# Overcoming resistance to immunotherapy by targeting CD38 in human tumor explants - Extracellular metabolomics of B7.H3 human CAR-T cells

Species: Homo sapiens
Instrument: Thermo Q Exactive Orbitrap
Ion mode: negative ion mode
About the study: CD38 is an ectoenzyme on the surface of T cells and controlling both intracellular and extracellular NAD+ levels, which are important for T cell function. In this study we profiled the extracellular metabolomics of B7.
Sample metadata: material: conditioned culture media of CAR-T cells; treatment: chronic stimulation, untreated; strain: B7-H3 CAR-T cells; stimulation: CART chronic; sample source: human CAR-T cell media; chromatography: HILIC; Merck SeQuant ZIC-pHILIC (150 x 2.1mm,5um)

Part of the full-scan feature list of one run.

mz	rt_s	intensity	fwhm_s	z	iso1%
90.027	354	1.1e7	3	-	-
115.020	354	3.5e6	14	-	-
128.035	354	3.5e6	6	-	-
130.082	357	2.9e6	20	-	-
130.092	358	3.0e6	18	-	-
288.985	359	3.6e6	24	-	-
130.091	359	2.7e6	16	-	-
305.051	362	1.2e7	45	1	14
137.104	362	8.4e6	17	-	-
270.975	363	8.0e6	21	-	-
263.094	363	5.9e6	11	1	9
148.043	363	3.1e6	5	-	-
165.076	363	2.7e6	14	-	-
94.980	364	7.4e6	18	-	-
90.027	365	1.1e7	31	-	-
115.020	365	4.0e6	5	-	-
89.024	368	3.2e8	18	-	-
115.020	368	4.7e6	6	-	-
187.042	373	1.2e9	7	1	7
186.046	373	2.9e8	7	1	3
221.012	373	2.5e7	6	-	-
115.020	373	1.3e7	6	1	4
307.112	373	1.0e7	6	-	-
245.047	373	8.7e6	7	-	-
189.057	373	7.1e6	5	-	-
164.071	373	5.4e6	7	-	-
247.062	373	3.7e6	16	1	9
114.024	373	3.2e6	9	-	-
333.091	373	2.9e6	7	-	-
187.048	375	5.1e6	9	-	-
203.082	378	3.6e7	18	1	11
89.024	379	3.1e8	9	1	0
148.043	379	2.5e7	21	1	6
320.062	380	3.3e6	21	-	-
154.057	382	2.5e6	20	-	-
279.059	386	3.2e6	24	1	14
219.068	388	1.5e7	12	1	8
90.027	388	9.3e6	13	-	-
218.071	388	3.4e6	12	1	9
129.038	389	7.3e6	39	-	-
